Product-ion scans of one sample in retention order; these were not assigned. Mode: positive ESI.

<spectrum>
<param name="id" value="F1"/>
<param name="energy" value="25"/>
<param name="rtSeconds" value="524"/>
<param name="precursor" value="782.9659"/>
<mz_array>86.0968 124.9997 184.0729</mz_array>
<intensity_array>4 2 100</intensity_array>
</spectrum>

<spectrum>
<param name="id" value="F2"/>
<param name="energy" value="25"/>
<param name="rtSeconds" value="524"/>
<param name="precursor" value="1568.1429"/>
<mz_array>86.0968 184.0729 185.0763 186.0772 759.5723 783.5714 784.5739 785.5776 809.5862 1568.1464</mz_array>
<intensity_array>4 100 16 6 3 4 5 4 3 6</intensity_array>
</spectrum>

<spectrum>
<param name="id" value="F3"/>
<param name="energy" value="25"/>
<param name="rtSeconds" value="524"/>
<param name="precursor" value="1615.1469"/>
<mz_array>86.0968 184.0729 185.0762 806.5686 807.5719 808.5836 809.5871 1615.1504</mz_array>
<intensity_array>4 100 6 4 4 5 4 3</intensity_array>
</spectrum>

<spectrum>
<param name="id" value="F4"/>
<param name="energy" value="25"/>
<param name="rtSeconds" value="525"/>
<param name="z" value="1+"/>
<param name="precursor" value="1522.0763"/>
<mz_array>86.0968 184.0729 758.5676</mz_array>
<intensity_array>3 100 24</intensity_array>
</spectrum>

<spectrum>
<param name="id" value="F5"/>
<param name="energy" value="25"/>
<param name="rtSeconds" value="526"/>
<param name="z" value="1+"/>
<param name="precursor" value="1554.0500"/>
<mz_array>81.0702 91.0545 93.0701 95.0857 131.0853 184.0728 339.2882 354.2778 623.5013 649.5168</mz_array>
<intensity_array>4 3 3 4 3 2 3 3 90 100</intensity_array>
</spectrum>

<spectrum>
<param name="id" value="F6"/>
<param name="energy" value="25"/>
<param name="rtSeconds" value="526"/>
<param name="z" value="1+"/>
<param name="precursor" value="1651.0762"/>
<mz_array>95.0858 313.2726 623.5013</mz_array>
<intensity_array>3 3 100</intensity_array>
</spectrum>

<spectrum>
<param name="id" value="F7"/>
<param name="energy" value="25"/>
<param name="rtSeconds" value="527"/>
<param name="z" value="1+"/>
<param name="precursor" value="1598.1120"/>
<mz_array>86.0968 184.0729 808.5833</mz_array>
<intensity_array>3 100 21</intensity_array>
</spectrum>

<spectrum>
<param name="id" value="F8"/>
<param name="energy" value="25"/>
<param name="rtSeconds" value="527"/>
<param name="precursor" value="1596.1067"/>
<mz_array>86.0968 124.9996 184.0729 185.0764 759.5707 806.5679 832.5844</mz_array>
<intensity_array>4 2 100 4 3 10 7</intensity_array>
</spectrum>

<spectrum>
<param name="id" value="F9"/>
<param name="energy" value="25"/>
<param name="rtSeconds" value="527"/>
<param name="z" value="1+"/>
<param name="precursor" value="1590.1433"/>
<mz_array>86.0968 184.0729 758.5682 782.5679 808.5838 832.5834 1590.1437</mz_array>
<intensity_array>4 100 6 5 5 6 4</intensity_array>
</spectrum>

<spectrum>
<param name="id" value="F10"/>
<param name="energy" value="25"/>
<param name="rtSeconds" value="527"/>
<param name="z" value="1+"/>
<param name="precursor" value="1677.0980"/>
<mz_array>81.0703 91.0545 93.0701 95.0856 131.0854 184.0730 265.2523 339.2892 649.5179 650.5214</mz_array>
<intensity_array>3 3 3 4 3 5 4 3 100 83</intensity_array>
</spectrum>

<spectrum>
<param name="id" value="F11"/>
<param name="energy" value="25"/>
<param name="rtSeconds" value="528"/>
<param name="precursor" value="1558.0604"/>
<mz_array>184.0730 623.5023 624.5052 625.5089 626.5114 649.5197 650.5223 651.5247 652.5280 653.5320</mz_array>
<intensity_array>100 26 66 69 43 25 70 78 47 17</intensity_array>
</spectrum>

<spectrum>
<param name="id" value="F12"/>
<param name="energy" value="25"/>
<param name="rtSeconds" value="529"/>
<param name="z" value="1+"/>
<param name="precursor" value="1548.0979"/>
<mz_array>86.0968 184.0729 185.0762 758.5682 759.5713</mz_array>
<intensity_array>3 100 6 14 14</intensity_array>
</spectrum>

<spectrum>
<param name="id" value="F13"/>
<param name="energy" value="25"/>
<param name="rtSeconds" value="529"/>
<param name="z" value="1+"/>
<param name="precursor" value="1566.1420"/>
<mz_array>86.0968 184.0729 758.5681 808.5832 1566.1459</mz_array>
<intensity_array>4 100 10 10 4</intensity_array>
</spectrum>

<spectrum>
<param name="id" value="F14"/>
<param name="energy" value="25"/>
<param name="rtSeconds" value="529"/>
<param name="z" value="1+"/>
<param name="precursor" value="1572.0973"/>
<mz_array>86.0968 184.0730 185.0763 759.5731 782.5676 808.5833</mz_array>
<intensity_array>3 100 3 3 13 6</intensity_array>
</spectrum>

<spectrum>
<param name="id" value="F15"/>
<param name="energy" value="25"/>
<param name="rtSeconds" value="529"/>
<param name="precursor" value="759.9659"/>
<mz_array>86.0968 124.9997 184.0729 185.0763</mz_array>
<intensity_array>5 2 100 13</intensity_array>
</spectrum>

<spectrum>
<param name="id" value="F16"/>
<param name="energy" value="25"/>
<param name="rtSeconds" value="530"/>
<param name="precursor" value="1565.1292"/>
<mz_array>86.0968 184.0730 185.0764 758.5681 759.5717 806.5684 807.5713 1565.1344</mz_array>
<intensity_array>4 100 6 6 6 5 6 5</intensity_array>
</spectrum>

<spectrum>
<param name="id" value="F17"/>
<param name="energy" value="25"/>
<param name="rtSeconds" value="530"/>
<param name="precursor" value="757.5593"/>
<mz_array>86.0968 184.0731 301.2390</mz_array>
<intensity_array>5 100 4</intensity_array>
</spectrum>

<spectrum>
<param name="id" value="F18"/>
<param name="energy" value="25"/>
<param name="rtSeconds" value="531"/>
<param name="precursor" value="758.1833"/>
<mz_array>86.0969 184.0731</mz_array>
<intensity_array>4 100</intensity_array>
</spectrum>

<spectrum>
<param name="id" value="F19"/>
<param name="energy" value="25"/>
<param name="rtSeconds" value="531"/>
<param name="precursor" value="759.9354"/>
<mz_array>86.0968 124.9998 184.0730 185.0764</mz_array>
<intensity_array>4 2 100 13</intensity_array>
</spectrum>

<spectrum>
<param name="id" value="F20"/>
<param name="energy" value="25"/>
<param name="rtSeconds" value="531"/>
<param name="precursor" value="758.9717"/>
<mz_array>86.0968 124.9998 184.0729</mz_array>
<intensity_array>4 2 100</intensity_array>
</spectrum>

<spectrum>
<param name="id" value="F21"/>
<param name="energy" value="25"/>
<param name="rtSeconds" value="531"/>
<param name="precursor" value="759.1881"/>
<mz_array>86.0968 124.9997 184.0730 185.0764</mz_array>
<intensity_array>5 3 100 6</intensity_array>
</spectrum>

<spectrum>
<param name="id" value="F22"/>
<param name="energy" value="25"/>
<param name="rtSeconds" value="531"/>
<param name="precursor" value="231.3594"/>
<mz_array>132.1541 227.0049</mz_array>
<intensity_array>51 100</intensity_array>
</spectrum>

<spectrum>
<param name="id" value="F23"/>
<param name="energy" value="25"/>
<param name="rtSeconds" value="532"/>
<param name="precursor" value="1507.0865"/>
<mz_array>86.0968 184.0730 758.5685 759.5709</mz_array>
<intensity_array>3 100 22 3</intensity_array>
</spectrum>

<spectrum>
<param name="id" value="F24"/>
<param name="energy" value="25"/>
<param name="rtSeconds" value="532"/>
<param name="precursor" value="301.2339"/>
<mz_array>82.9652 173.7878 219.9700</mz_array>
<intensity_array>72 81 100</intensity_array>
</spectrum>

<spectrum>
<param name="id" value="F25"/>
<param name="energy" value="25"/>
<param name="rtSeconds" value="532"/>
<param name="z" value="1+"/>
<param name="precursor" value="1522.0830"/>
<mz_array>86.0968 184.0729 185.0762 758.5681 759.5713</mz_array>
<intensity_array>3 100 6 14 14</intensity_array>
</spectrum>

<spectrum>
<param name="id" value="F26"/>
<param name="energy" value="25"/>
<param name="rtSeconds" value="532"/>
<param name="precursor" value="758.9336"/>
<mz_array>86.0969 124.9998 184.0730</mz_array>
<intensity_array>5 2 100</intensity_array>
</spectrum>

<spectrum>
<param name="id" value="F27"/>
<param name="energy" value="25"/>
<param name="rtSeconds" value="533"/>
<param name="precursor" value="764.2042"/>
<mz_array>81.0703 91.0546 93.0703 95.0858 105.0701 109.1014 131.0853 239.2366 313.2725 623.5023</mz_array>
<intensity_array>5 4 4 6 3 3 3 3 5 100</intensity_array>
</spectrum>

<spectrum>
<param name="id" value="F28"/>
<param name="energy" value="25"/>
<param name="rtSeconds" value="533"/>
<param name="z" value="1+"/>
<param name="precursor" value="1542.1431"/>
<mz_array>86.0968 184.0728 758.5680 784.5834 1542.1459</mz_array>
<intensity_array>4 100 11 11 4</intensity_array>
</spectrum>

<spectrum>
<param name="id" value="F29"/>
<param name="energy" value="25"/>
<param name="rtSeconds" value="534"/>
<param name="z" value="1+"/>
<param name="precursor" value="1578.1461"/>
<mz_array>86.0968 184.0729 758.5680 820.5834 1578.1470</mz_array>
<intensity_array>4 100 10 11 3</intensity_array>
</spectrum>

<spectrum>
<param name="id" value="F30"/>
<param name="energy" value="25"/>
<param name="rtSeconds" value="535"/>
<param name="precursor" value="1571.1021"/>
<mz_array>86.0968 184.0730 185.0761 186.0771 758.5685 759.5719 784.5842 785.5875 786.5905 787.5934</mz_array>
<intensity_array>4 100 13 4 5 5 3 7 6 3</intensity_array>
</spectrum>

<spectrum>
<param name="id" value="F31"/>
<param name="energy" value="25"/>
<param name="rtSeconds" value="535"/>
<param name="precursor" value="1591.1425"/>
<mz_array>86.0969 184.0730 185.0763 784.5830 785.5865 806.5673 807.5710 1591.1469</mz_array>
<intensity_array>4 100 6 4 3 4 4 4</intensity_array>
</spectrum>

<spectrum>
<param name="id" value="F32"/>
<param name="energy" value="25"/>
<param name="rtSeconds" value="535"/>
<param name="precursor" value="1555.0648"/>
<mz_array>184.0731 185.0769 313.2728 599.5026 600.5067 601.5081 623.5031 624.5065 649.5187 650.5222</mz_array>
<intensity_array>100 7 8 8 15 11 70 55 72 66</intensity_array>
</spectrum>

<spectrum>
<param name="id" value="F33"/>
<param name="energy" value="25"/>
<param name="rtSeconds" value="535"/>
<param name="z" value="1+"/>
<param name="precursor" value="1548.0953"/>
<mz_array>86.0968 184.0728 758.5676 784.5834</mz_array>
<intensity_array>3 100 13 10</intensity_array>
</spectrum>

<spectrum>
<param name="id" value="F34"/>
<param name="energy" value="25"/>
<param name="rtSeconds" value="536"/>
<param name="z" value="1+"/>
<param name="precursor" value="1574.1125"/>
<mz_array>86.0968 184.0729 758.5676 784.5836</mz_array>
<intensity_array>3 100 2 18</intensity_array>
</spectrum>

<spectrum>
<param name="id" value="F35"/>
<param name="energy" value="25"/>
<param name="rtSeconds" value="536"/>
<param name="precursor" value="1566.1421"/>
<mz_array>86.0968 184.0728 758.5680 782.5679 784.5836 808.5828 1566.1453</mz_array>
<intensity_array>4 100 5 5 5 5 4</intensity_array>
</spectrum>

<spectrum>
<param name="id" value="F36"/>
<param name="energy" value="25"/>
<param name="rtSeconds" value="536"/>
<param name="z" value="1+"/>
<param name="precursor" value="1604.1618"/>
<mz_array>86.0968 184.0729 784.5835 820.5834 1604.1595</mz_array>
<intensity_array>4 100 10 11 3</intensity_array>
</spectrum>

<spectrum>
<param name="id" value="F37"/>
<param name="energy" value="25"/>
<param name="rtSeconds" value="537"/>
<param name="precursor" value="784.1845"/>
<mz_array>86.0968 184.0730</mz_array>
<intensity_array>3 100</intensity_array>
</spectrum>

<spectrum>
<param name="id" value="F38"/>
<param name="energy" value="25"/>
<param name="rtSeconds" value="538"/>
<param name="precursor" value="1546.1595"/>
<mz_array>86.0968 184.0730 185.0763 186.0774 759.5716 760.5762 786.5908 787.5931 806.5676 1546.1589</mz_array>
<intensity_array>4 100 12 6 2 3 3 2 11 4</intensity_array>
</spectrum>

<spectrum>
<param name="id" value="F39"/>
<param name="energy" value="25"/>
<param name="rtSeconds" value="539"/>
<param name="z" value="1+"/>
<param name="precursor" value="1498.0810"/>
<mz_array>86.0968 184.0729 758.5675</mz_array>
<intensity_array>3 100 27</intensity_array>
</spectrum>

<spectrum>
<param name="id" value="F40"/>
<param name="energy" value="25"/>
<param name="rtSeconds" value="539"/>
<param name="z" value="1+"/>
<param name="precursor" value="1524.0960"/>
<mz_array>86.0968 184.0729 758.5682 784.5834</mz_array>
<intensity_array>3 100 2 23</intensity_array>
</spectrum>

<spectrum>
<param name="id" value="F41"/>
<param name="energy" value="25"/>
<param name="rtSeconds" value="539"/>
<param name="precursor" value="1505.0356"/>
<mz_array>81.0703 95.0858 184.0729 239.2363 313.2727 314.2762 599.5023 600.5057 623.5019 624.5052</mz_array>
<intensity_array>5 5 22 4 28 8 68 53 100 91</intensity_array>
</spectrum>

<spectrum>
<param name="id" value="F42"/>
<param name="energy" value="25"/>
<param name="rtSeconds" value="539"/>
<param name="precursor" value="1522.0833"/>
<mz_array>86.0968 184.0729 758.5680 782.5677</mz_array>
<intensity_array>3 100 6 18</intensity_array>
</spectrum>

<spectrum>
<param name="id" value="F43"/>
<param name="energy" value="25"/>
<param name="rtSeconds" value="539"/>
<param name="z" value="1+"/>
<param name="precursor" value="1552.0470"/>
<mz_array>86.0968 184.0730 185.0764 203.1791 313.2728 599.5019 627.5336 758.5692 785.5876 793.5928</mz_array>
<intensity_array>3 82 9 4 28 100 7 3 3 3</intensity_array>
</spectrum>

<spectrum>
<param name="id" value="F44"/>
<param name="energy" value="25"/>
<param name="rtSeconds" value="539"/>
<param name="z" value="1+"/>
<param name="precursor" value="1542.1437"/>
<mz_array>86.0968 184.0730 758.5682 784.5837 1542.1464</mz_array>
<intensity_array>4 100 11 11 4</intensity_array>
</spectrum>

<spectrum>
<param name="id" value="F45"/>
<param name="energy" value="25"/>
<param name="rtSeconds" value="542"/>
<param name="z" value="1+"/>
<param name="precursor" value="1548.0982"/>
<mz_array>86.0967 184.0728 782.5671 808.5825</mz_array>
<intensity_array>3 100 6 18</intensity_array>
</spectrum>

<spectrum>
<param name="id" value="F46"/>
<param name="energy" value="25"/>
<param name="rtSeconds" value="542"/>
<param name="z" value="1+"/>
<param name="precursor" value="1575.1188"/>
<mz_array>86.0967 184.0727 185.0759 808.5825 809.5859</mz_array>
<intensity_array>3 100 6 11 11</intensity_array>
</spectrum>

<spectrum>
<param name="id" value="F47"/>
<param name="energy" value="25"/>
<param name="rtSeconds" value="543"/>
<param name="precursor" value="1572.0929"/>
<mz_array>86.0968 184.0729 185.0763 806.5673 808.5829</mz_array>
<intensity_array>4 100 4 15 5</intensity_array>
</spectrum>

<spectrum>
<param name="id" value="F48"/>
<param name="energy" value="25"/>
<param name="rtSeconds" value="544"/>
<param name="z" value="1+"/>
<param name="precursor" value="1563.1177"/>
<mz_array>86.0968 184.0729 185.0763 796.5837 797.5875</mz_array>
<intensity_array>3 100 6 12 12</intensity_array>
</spectrum>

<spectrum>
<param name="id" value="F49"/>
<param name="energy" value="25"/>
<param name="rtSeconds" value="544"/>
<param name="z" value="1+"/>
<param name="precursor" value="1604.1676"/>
<mz_array>86.0968 184.0729 185.0764 339.2885 625.5186 626.5215 627.5254 796.5837 808.5837 1604.1710</mz_array>
<intensity_array>4 100 3 3 8 7 3 7 7 3</intensity_array>
</spectrum>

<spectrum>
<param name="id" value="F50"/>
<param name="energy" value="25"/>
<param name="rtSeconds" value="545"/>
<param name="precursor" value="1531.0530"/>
<mz_array>184.0729 339.2884 340.2917 599.5025 623.5023 624.5056 625.5179 626.5211 649.5171 650.5218</mz_array>
<intensity_array>68 33 9 11 100 91 83 63 14 15</intensity_array>
</spectrum>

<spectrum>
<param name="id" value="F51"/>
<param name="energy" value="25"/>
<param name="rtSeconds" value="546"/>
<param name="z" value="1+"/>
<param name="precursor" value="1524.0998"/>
<mz_array>86.0968 184.0728 185.0759 758.5680 759.5711 784.5834 785.5871</mz_array>
<intensity_array>3 100 7 9 9 3 3</intensity_array>
</spectrum>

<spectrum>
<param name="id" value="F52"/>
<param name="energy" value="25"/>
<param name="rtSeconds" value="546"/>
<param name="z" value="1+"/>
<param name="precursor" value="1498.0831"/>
<mz_array>86.0969 184.0730 758.5682</mz_array>
<intensity_array>3 100 25</intensity_array>
</spectrum>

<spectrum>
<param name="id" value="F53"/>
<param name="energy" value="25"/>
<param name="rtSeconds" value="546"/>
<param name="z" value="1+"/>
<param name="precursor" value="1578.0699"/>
<mz_array>86.0968 184.0730 185.0764 186.0774 203.1790 339.2885 625.5178 627.5342 810.5955 811.6017</mz_array>
<intensity_array>3 92 10 3 4 27 100 6 3 4</intensity_array>
</spectrum>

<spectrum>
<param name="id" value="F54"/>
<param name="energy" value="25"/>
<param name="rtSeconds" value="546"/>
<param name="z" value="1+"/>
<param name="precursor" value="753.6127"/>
<mz_array>86.0968 184.0729 753.6121</mz_array>
<intensity_array>4 100 5</intensity_array>
</spectrum>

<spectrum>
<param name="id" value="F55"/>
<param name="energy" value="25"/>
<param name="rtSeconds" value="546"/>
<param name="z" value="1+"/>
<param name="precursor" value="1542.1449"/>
<mz_array>86.0968 184.0729 758.5682 784.5837 1542.1460</mz_array>
<intensity_array>4 100 11 12 4</intensity_array>
</spectrum>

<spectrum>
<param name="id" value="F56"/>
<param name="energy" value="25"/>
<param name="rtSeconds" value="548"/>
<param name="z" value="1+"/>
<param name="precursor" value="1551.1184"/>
<mz_array>86.0968 184.0728 185.0760 766.5737 767.5767 784.5836 785.5867</mz_array>
<intensity_array>4 100 7 4 3 9 9</intensity_array>
</spectrum>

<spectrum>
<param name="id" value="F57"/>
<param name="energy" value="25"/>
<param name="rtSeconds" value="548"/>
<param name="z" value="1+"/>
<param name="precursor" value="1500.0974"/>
<mz_array>86.0968 184.0729 185.0761 784.5836 785.5867</mz_array>
<intensity_array>3 100 6 14 15</intensity_array>
</spectrum>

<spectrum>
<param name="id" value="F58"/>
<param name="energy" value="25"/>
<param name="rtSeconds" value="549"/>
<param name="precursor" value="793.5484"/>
<mz_array>86.0968 124.9996 184.0729 185.0763 604.5372 652.5361</mz_array>
<intensity_array>5 2 100 13 5 17</intensity_array>
</spectrum>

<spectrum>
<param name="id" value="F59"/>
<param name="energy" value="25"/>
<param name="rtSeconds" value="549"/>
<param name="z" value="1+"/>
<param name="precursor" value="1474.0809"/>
<mz_array>86.0968 184.0728 758.5673</mz_array>
<intensity_array>3 100 26</intensity_array>
</spectrum>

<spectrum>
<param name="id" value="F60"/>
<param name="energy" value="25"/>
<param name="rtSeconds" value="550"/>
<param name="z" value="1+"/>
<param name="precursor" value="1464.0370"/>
<mz_array>81.0703 95.0859 109.1013 184.0730 279.2679 364.2602 385.2727 575.5021 607.5078 748.5267</mz_array>
<intensity_array>4 4 2 7 4 24 64 100 6 3</intensity_array>
</spectrum>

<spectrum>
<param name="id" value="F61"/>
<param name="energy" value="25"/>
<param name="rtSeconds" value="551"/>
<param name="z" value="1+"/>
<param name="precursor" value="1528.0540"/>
<mz_array>95.0858 184.0729 185.0764 575.5016 627.5333 637.5175 638.5219 811.6021</mz_array>
<intensity_array>2 40 4 100 7 2 4 3</intensity_array>
</spectrum>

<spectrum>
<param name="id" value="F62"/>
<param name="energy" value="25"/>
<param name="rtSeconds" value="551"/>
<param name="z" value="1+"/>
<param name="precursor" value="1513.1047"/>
<mz_array>86.0968 184.0729 185.0760 796.5839 797.5869</mz_array>
<intensity_array>3 100 6 12 14</intensity_array>
</spectrum>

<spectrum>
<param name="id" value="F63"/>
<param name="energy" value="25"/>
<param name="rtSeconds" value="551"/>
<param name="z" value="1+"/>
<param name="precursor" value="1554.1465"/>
<mz_array>86.0968 184.0729 575.5023 758.5679 796.5836 1554.1464</mz_array>
<intensity_array>4 100 3 11 11 4</intensity_array>
</spectrum>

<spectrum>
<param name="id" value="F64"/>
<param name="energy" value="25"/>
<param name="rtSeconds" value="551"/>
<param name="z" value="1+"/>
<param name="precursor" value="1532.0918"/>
<mz_array>86.0969 184.0731 185.0765 339.2887 625.5184 766.5684 784.5840</mz_array>
<intensity_array>3 100 4 8 31 2 16</intensity_array>
</spectrum>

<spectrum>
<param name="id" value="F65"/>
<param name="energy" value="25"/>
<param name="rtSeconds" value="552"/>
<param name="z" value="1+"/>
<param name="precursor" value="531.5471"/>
<mz_array>259.3119 271.3118 289.3221 495.5256 513.5358</mz_array>
<intensity_array>9 100 14 3 11</intensity_array>
</spectrum>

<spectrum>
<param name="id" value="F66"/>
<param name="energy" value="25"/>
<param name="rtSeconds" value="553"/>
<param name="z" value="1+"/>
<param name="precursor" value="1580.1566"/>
<mz_array>86.0968 184.0729 784.5836 796.5839 1580.1599</mz_array>
<intensity_array>4 100 10 10 4</intensity_array>
</spectrum>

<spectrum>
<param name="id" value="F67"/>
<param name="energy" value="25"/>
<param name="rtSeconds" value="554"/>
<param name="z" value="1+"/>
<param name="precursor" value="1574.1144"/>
<mz_array>86.0968 184.0729 796.5837</mz_array>
<intensity_array>4 100 19</intensity_array>
</spectrum>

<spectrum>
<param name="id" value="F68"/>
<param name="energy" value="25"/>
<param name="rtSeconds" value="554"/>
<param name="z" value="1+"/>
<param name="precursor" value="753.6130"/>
<mz_array>86.0968 184.0730 753.6119</mz_array>
<intensity_array>4 100 5</intensity_array>
</spectrum>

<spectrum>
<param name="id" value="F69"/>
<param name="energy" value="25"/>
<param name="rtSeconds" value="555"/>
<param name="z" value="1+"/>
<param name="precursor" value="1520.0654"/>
<mz_array>81.0703 95.0858 109.1013 184.0729 327.2885 601.5175 637.5173 778.5369</mz_array>
<intensity_array>3 4 2 9 2 82 100 2</intensity_array>
</spectrum>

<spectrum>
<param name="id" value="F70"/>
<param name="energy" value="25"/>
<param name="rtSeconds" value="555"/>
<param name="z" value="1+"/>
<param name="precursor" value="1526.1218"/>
<mz_array>86.0968 184.0730 185.0763 385.2729 637.5186 638.5212 784.5839 785.5871</mz_array>
<intensity_array>3 100 7 2 4 3 11 11</intensity_array>
</spectrum>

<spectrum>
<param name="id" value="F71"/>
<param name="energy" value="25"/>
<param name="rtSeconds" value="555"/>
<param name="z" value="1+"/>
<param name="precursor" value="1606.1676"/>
<mz_array>86.0968 184.0730 185.0764 796.5840 797.5870 810.5986 811.6030</mz_array>
<intensity_array>4 100 7 4 4 4 4</intensity_array>
</spectrum>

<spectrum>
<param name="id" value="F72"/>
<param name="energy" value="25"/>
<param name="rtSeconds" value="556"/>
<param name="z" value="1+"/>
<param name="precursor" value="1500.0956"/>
<mz_array>86.0968 184.0728 758.5676 784.5833</mz_array>
<intensity_array>3 100 17 7</intensity_array>
</spectrum>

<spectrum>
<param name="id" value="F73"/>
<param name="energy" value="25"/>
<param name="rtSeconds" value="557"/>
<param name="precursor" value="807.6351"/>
<mz_array>86.0968 124.9997 184.0729 185.0763</mz_array>
<intensity_array>4 2 100 9</intensity_array>
</spectrum>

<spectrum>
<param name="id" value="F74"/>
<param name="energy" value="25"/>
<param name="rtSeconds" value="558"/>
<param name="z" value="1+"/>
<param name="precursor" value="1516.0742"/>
<mz_array>86.0968 184.0729 185.0764 385.2726 390.2755 601.5179 758.5680 768.5883</mz_array>
<intensity_array>4 100 3 21 8 32 14 3</intensity_array>
</spectrum>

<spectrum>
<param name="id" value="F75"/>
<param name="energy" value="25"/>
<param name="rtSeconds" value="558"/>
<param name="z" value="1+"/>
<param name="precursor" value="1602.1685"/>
<mz_array>86.0968 184.0729 768.5885 834.5995 1602.1771</mz_array>
<intensity_array>4 100 11 7 3</intensity_array>
</spectrum>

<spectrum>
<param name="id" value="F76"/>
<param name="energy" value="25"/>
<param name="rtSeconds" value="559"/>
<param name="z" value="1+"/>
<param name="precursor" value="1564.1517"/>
<mz_array>86.0968 184.0729 185.0760 768.5886 796.5847 1564.1616</mz_array>
<intensity_array>4 100 2 9 5 3</intensity_array>
</spectrum>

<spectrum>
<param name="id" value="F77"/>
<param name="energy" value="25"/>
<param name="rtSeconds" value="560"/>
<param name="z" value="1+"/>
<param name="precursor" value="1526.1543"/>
<mz_array>86.0968 184.0729 758.5681 768.5886 784.5834 1526.1510</mz_array>
<intensity_array>3 100 6 10 5 3</intensity_array>
</spectrum>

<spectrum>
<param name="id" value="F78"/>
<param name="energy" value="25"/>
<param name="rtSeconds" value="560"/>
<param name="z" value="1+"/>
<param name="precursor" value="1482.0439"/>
<mz_array>95.0858 184.0730 186.0757 204.0863 264.2679 341.3039 575.5019 599.5023 601.5180 625.5176</mz_array>
<intensity_array>5 7 5 14 5 20 99 15 20 100</intensity_array>
</spectrum>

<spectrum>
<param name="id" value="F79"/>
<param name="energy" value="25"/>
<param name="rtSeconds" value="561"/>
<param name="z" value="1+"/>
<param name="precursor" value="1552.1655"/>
<mz_array>86.0967 184.0728 185.0760 768.5881 769.5922 784.5827 785.5866 794.6036 795.6068</mz_array>
<intensity_array>4 100 7 5 5 3 3 2 2</intensity_array>
</spectrum>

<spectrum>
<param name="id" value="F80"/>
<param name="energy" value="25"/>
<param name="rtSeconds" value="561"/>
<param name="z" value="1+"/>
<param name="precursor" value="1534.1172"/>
<mz_array>86.0967 184.0729 185.0761 341.3038 342.3075 625.5181 626.5214 627.5255 768.5884 784.5818</mz_array>
<intensity_array>3 100 2 7 4 18 25 13 16 4</intensity_array>
</spectrum>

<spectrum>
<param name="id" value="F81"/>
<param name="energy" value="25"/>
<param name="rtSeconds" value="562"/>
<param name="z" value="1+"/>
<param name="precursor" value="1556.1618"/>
<mz_array>86.0968 184.0729 772.5838 784.5836 1556.1606</mz_array>
<intensity_array>4 100 10 9 4</intensity_array>
</spectrum>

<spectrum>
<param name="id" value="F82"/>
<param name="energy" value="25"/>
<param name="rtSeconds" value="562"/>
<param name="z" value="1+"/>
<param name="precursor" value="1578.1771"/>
<mz_array>86.0968 184.0728 185.0760 625.5181 626.5213 784.5833 785.5868 794.6031 795.6072</mz_array>
<intensity_array>4 100 6 4 4 3 3 6 6</intensity_array>
</spectrum>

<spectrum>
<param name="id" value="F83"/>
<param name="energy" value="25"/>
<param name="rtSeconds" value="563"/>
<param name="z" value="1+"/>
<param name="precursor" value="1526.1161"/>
<mz_array>86.0969 184.0730 185.0764 759.5730 768.5884 769.5920 784.5842 785.5872</mz_array>
<intensity_array>3 100 7 2 3 2 6 7</intensity_array>
</spectrum>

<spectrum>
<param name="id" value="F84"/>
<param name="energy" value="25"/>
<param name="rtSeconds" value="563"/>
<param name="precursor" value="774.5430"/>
<mz_array>86.0968 124.9997 184.0730 185.0763 186.0773 385.2728</mz_array>
<intensity_array>4 2 100 25 9 4</intensity_array>
</spectrum>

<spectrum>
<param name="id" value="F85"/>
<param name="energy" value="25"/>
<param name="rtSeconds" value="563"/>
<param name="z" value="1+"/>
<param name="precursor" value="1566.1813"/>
<mz_array>86.0968 184.0728 198.0885 772.5837 794.6031 1566.1779</mz_array>
<intensity_array>4 100 2 7 13 4</intensity_array>
</spectrum>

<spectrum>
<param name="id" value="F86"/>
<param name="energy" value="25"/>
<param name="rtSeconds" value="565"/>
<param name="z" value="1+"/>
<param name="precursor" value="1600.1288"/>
<mz_array>86.0968 184.0729 834.5991</mz_array>
<intensity_array>3 100 22</intensity_array>
</spectrum>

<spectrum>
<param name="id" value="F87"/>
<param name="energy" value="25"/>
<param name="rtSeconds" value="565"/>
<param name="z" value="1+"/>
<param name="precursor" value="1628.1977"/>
<mz_array>86.0968 184.0729 185.0761 794.6039 795.6074 834.5992 835.6025</mz_array>
<intensity_array>4 100 6 8 7 4 4</intensity_array>
</spectrum>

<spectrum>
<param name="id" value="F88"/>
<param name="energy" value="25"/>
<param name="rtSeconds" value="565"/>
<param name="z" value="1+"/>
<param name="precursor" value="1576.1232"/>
<mz_array>86.0968 184.0729 810.5972 834.5991</mz_array>
<intensity_array>3 100 2 21</intensity_array>
</spectrum>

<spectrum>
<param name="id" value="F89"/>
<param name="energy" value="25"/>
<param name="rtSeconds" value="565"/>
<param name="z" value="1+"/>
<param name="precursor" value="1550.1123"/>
<mz_array>86.0967 184.0729 185.0762 834.5993 835.6022</mz_array>
<intensity_array>3 100 7 11 14</intensity_array>
</spectrum>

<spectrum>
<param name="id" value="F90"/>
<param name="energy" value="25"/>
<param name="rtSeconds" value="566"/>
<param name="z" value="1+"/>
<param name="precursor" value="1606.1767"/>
<mz_array>86.0968 184.0729 185.0760 772.5840 773.5871 834.5995 835.6027</mz_array>
<intensity_array>4 100 6 6 5 6 6</intensity_array>
</spectrum>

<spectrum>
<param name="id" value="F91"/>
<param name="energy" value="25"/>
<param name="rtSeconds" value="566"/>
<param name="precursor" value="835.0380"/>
<mz_array>86.0968 124.9997 184.0729</mz_array>
<intensity_array>5 2 100</intensity_array>
</spectrum>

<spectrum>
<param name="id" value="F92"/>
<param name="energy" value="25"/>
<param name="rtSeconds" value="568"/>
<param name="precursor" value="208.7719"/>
<mz_array>87.6635 92.1772 98.2774 156.2875</mz_array>
<intensity_array>70 65 100 61</intensity_array>
</spectrum>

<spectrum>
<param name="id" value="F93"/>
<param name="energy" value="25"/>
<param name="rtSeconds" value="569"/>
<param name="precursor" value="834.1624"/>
<mz_array>86.0968 124.9998 184.0730</mz_array>
<intensity_array>5 3 100</intensity_array>
</spectrum>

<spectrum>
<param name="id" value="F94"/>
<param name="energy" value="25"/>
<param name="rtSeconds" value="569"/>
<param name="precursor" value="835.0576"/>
<mz_array>86.0968 124.9997 184.0729</mz_array>
<intensity_array>5 3 100</intensity_array>
</spectrum>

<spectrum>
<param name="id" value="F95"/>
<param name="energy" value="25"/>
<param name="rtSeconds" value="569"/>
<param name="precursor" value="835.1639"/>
<mz_array>86.0968 124.9996 184.0729 185.0763</mz_array>
<intensity_array>7 4 100 4</intensity_array>
</spectrum>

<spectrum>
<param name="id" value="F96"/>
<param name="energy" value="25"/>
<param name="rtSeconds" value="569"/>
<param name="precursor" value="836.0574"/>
<mz_array>86.0967 124.9996 184.0728 185.0762</mz_array>
<intensity_array>5 3 100 12</intensity_array>
</spectrum>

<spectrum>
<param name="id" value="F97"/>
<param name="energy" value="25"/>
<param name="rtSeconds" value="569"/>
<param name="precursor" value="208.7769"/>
<mz_array>86.9486 135.8127 136.8494 157.3777 184.3821</mz_array>
<intensity_array>100 91 93 92 100</intensity_array>
</spectrum>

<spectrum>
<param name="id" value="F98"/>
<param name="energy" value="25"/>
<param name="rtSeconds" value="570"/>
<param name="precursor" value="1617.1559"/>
<mz_array>86.0967 184.0728 185.0762 782.5672 783.5709 834.5981 835.6020 1617.1613</mz_array>
<intensity_array>4 100 6 6 6 6 7 3</intensity_array>
</spectrum>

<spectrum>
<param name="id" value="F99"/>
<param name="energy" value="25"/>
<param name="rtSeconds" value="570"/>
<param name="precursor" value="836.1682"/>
<mz_array>86.0967 124.9996 184.0728 185.0762 186.0771</mz_array>
<intensity_array>7 4 100 15 2</intensity_array>
</spectrum>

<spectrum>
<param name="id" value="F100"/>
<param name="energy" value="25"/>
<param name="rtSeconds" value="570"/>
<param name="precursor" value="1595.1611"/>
<mz_array>86.0967 184.0728 185.0762 186.0772 759.5707 760.5763 834.5978 835.6028 836.6055 1595.1729</mz_array>
<intensity_array>4 100 12 3 4 5 3 5 4 5</intensity_array>
</spectrum>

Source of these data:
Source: Mus musculus
MS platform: Thermo Q Exactive Plus Orbitrap
Treatment: 24 h fasting then N-acetylcysteine
Genotype: wild type
Time: 3 h NAC
Material: liver
Method: positive mode, reversed phase C18
Sample: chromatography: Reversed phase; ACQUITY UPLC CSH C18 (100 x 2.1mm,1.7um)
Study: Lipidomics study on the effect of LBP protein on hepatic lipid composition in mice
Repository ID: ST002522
